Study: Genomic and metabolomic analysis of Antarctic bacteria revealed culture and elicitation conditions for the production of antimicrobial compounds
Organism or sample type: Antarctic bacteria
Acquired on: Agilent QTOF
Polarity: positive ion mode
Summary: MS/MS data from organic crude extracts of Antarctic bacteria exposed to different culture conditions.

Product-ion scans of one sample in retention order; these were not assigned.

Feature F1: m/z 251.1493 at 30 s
++++ 50-100%: 56.043	81.036	82.043 | +++ 20-50%: 54.026	55.036	70.058	83.051	93.033 | ++ 5-20%: 51.934	55.927	67.020	80.038	92.990	106.052	110.058	114.024	117.000	125.877	130.050	132.029	148.050	212.842

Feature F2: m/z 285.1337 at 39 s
++++ 50-100%: 56.043	81.035	82.043	83.050 | +++ 20-50%: 54.027	66.026	77.029	93.035	103.042 | ++ 5-20%: 51.015	55.035	56.957	57.048	67.972	78.035	85.032	91.043	93.062	95.049	110.060	120.066	130.054

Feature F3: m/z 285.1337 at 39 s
++++ 50-100%: 56.043	81.036	82.042	83.049 | +++ 20-50%: 66.025	77.030	93.033	103.043	110.062 | ++ 5-20%: 51.016	54.027	55.030	55.926	58.056	67.972	78.031	82.986	91.045	92.048	93.059	170.057	205.051

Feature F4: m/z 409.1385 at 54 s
++++ 50-100%: 79.966	81.037	115.032	136.995 | +++ 20-50%: 54.033	147.070	161.073	166.056 | ++ 5-20%: 59.039	66.036	85.053	113.940	147.962	207.942	264.066

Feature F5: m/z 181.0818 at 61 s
++++ 50-100%: 51.017 | +++ 20-50%: 70.056	75.015	77.029 | ++ 5-20%: 52.014	63.014	65.032	68.042	74.007	76.021	87.011	89.027	90.034	99.010	100.007	101.025	102.036	113.027	126.032	127.037	140.033	152.032

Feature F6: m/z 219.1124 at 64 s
++++ 50-100%: 77.029	91.044 | +++ 20-50%: 65.029	103.041 | ++ 5-20%: 51.017	58.023	78.037	85.032	102.981	117.041	168.048 | + 0-5%: 63.014	66.036	88.007	102.035	103.068	118.052	127.038	130.045

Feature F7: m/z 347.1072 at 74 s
++++ 50-100%: 77.045	103.062	130.073 | +++ 20-50%: 101.047	107.056	115.067	150.992	205.095 | ++ 5-20%: 52.024	55.024	67.985	79.060	85.046	119.066	135.997	155.067	158.068	167.948	179.924	180.076	218.112	240.098

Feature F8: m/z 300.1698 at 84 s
++++ 50-100%: 77.030	103.042	130.050 | ++ 5-20%: 51.017	78.032	115.043	117.043	128.037	131.053 | + 0-5%: 52.995	68.041	76.918	90.037	101.026	102.036	120.065	158.041

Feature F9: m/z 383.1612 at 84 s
++++ 50-100%: 91.043 | +++ 20-50%: 52.024	55.036	59.043	66.026	88.011	89.029	98.011	118.042	127.036	145.058	150.964	154.050	341.225 | ++ 5-20%: 70.043	84.950	93.973	98.048	110.046	132.028	138.074	170.076

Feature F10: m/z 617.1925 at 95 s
++++ 50-100%: 139.108 | +++ 20-50%: 96.072	109.074	152.082	162.159	164.103	259.148 | ++ 5-20%: 83.064	96.092	111.110	122.086	168.126	171.085	199.084	246.199	283.266	341.054	342.164	350.162	389.125	432.162 | + 0-5%: 241.081

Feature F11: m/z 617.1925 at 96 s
++++ 50-100%: 69.079	121.013	135.110	139.105	157.086	164.072	174.157	182.113	235.152	369.291 | +++ 20-50%: 81.067	86.112	99.064	126.068	161.068	173.101	279.235	295.150	297.171	306.161	311.085	409.116

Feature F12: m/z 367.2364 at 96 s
++++ 50-100%: 166.091	167.099	181.105	206.116 | +++ 20-50%: 77.052	91.071	118.083	130.089	147.089	154.090	168.106	180.108	182.109	221.148	233.142 | ++ 5-20%: 79.065	117.085	119.085	144.103	156.100	182.124	207.120

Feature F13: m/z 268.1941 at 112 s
++++ 50-100%: 118.052	167.054 | +++ 20-50%: 66.040	77.031	91.045	168.062 | ++ 5-20%: 51.016	65.032	80.040	92.047	104.039	106.053	107.049	117.043	128.046	129.052	139.041	140.034	166.046	169.069	182.069	183.071

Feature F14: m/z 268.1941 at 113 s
++++ 50-100%: 77.030	91.045	118.051	166.045	167.053	168.062 | +++ 20-50%: 65.030	80.041	93.045	107.046	128.048 | ++ 5-20%: 51.017	53.033	66.038	78.038	104.041	117.043	119.055	129.051	139.037	154.050	182.063

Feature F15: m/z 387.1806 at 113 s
++++ 50-100%: 77.030	79.045	105.058 | +++ 20-50%: 103.042 | ++ 5-20%: 51.017	91.042	93.057	104.044	106.061 | + 0-5%: 78.033	89.029

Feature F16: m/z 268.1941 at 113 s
++++ 50-100%: 91.043	118.051	167.052 | +++ 20-50%: 51.016	65.031	66.037	77.028	80.042	117.042	128.046	166.046	168.060	169.065 | ++ 5-20%: 53.032	81.046	90.039	93.046	115.038	119.055	140.033	140.042	155.054

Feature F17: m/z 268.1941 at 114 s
++++ 50-100%: 65.031	118.050	167.052 | +++ 20-50%: 77.029	91.042	107.047	168.059 | ++ 5-20%: 51.017	66.038	80.042	91.029	108.056	117.043	119.054	128.048	139.039	140.041	166.047	181.051	182.060	182.072	183.068

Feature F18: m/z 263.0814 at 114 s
++++ 50-100%: 163.032	188.028	189.031	190.041	216.040 | +++ 20-50%: 164.034	215.036 | ++ 5-20%: 55.046	65.030	77.030	113.028	115.038	116.043	138.027	140.032	141.033	150.027	162.024	165.040	191.039	214.039	217.041

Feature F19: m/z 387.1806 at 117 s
++++ 50-100%: 105.058 | +++ 20-50%: 77.030	79.045	103.042 | ++ 5-20%: 51.017	91.043	106.061 | + 0-5%: 78.032

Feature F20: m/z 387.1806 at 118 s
++++ 50-100%: 77.030	79.045	105.058 | +++ 20-50%: 103.043 | ++ 5-20%: 53.032	91.043	106.061 | + 0-5%: 51.018	65.031	78.035

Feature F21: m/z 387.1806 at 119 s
++++ 50-100%: 77.030	105.058 | +++ 20-50%: 79.045	103.042 | ++ 5-20%: 65.031	80.049	88.012	91.043	106.060 | + 0-5%: 51.016

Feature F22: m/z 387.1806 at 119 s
++++ 50-100%: 79.046	105.058 | +++ 20-50%: 77.030 | ++ 5-20%: 88.013	91.044	103.043	106.059 | + 0-5%: 51.016	65.031	72.991	78.033	104.047

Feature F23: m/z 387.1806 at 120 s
++++ 50-100%: 77.030	79.045	105.059 | ++ 5-20%: 51.016	78.033	91.043	103.042	106.061 | + 0-5%: 65.031

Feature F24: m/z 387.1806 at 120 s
++++ 50-100%: 79.045	105.059 | +++ 20-50%: 77.030 | ++ 5-20%: 51.017	103.042	106.060 | + 0-5%: 78.033	91.043

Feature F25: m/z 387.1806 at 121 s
++++ 50-100%: 105.059 | +++ 20-50%: 77.031	79.045 | ++ 5-20%: 103.043	106.061 | + 0-5%: 51.017	80.049	91.044	104.048

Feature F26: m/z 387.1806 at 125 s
++++ 50-100%: 77.030	105.058 | +++ 20-50%: 79.046	103.042 | ++ 5-20%: 91.045	106.063 | + 0-5%: 51.017	80.049

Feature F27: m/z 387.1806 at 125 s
++++ 50-100%: 105.057 | +++ 20-50%: 77.029	79.045	103.041 | ++ 5-20%: 51.017	91.043	106.060 | + 0-5%: 78.033

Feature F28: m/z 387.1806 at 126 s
++++ 50-100%: 77.029	105.058 | +++ 20-50%: 79.045	103.042 | ++ 5-20%: 51.015	78.033	106.063 | + 0-5%: 92.047	123.050	206.071

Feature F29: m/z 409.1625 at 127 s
++++ 50-100%: 58.055	67.046	93.058 | +++ 20-50%: 72.037	77.030	92.044	95.075	105.060	109.054	110.046	129.039	134.092	167.046	168.067	175.060	181.048	198.068	205.049 | ++ 5-20%: 99.032	117.060	194.068	278.158

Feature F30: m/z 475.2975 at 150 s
++++ 50-100%: 57.079 | +++ 20-50%: 77.052 | ++ 5-20%: 58.084	59.059	91.071	95.064	105.088	147.142	153.096	154.098	175.044	215.062	251.090 | + 0-5%: 51.030	78.055	82.079	117.090	152.083	216.064	233.073	252.094	311.172

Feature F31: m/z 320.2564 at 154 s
++++ 50-100%: 66.018	67.023	77.003	93.018	93.028	94.025	109.975	142.023 | +++ 20-50%: 51.913	82.033	115.010	117.007	122.013	123.979	132.016	263.020 | ++ 5-20%: 131.986 | + 0-5%: 287.968

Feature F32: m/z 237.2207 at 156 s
++++ 50-100%: 55.031 | +++ 20-50%: 67.026	77.005 | ++ 5-20%: 53.015	56.034	57.009	58.049	65.011	81.031	165.994 | + 0-5%: 153.008

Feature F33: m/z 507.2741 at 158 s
++++ 50-100%: 72.073 | +++ 20-50%: 55.012	58.066	79.046	83.033	171.074	380.274 | ++ 5-20%: 65.031	69.060	73.071	91.040	116.042	132.061	133.067	137.004	174.104	177.022	184.088	219.152	263.083	353.168	487.443

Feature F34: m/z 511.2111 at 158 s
++++ 50-100%: 59.041 | +++ 20-50%: 55.046	57.060	81.059	95.040	132.059	159.079	248.039	296.071 | ++ 5-20%: 57.028	79.041	118.056	129.053	147.067	152.980	153.084	157.066	164.067	167.049	169.067	174.102	315.150

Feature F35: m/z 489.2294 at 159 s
++++ 50-100%: 105.058 | ++ 5-20%: 77.030	79.045	91.044	103.042	106.063

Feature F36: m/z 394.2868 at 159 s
++++ 50-100%: 55.048	93.047	107.048	134.033	183.073	184.077 | +++ 20-50%: 94.049	106.039	118.051	120.071	156.064	167.054	185.079 | ++ 5-20%: 57.065	80.040	81.047	92.037	108.054	130.053	135.073	157.073	168.056

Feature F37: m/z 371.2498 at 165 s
++++ 50-100%: 339.184 | +++ 20-50%: 340.187 | ++ 5-20%: 157.088	158.094	182.097	184.111	325.163 | + 0-5%: 341.189

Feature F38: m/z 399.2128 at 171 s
++++ 50-100%: 57.070 | ++ 5-20%: 69.068	77.038	107.060	192.071	196.105	212.142	226.155	280.101	287.149	339.197	363.121 | + 0-5%: 73.031	87.041	129.071	147.096	171.106	182.092	195.102	196.078	353.207

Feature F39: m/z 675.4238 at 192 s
++++ 50-100%: 174.128 | +++ 20-50%: 69.033	83.048	119.083	154.066	221.104	257.215 | ++ 5-20%: 93.067	119.049	130.060	163.115	387.297	393.145
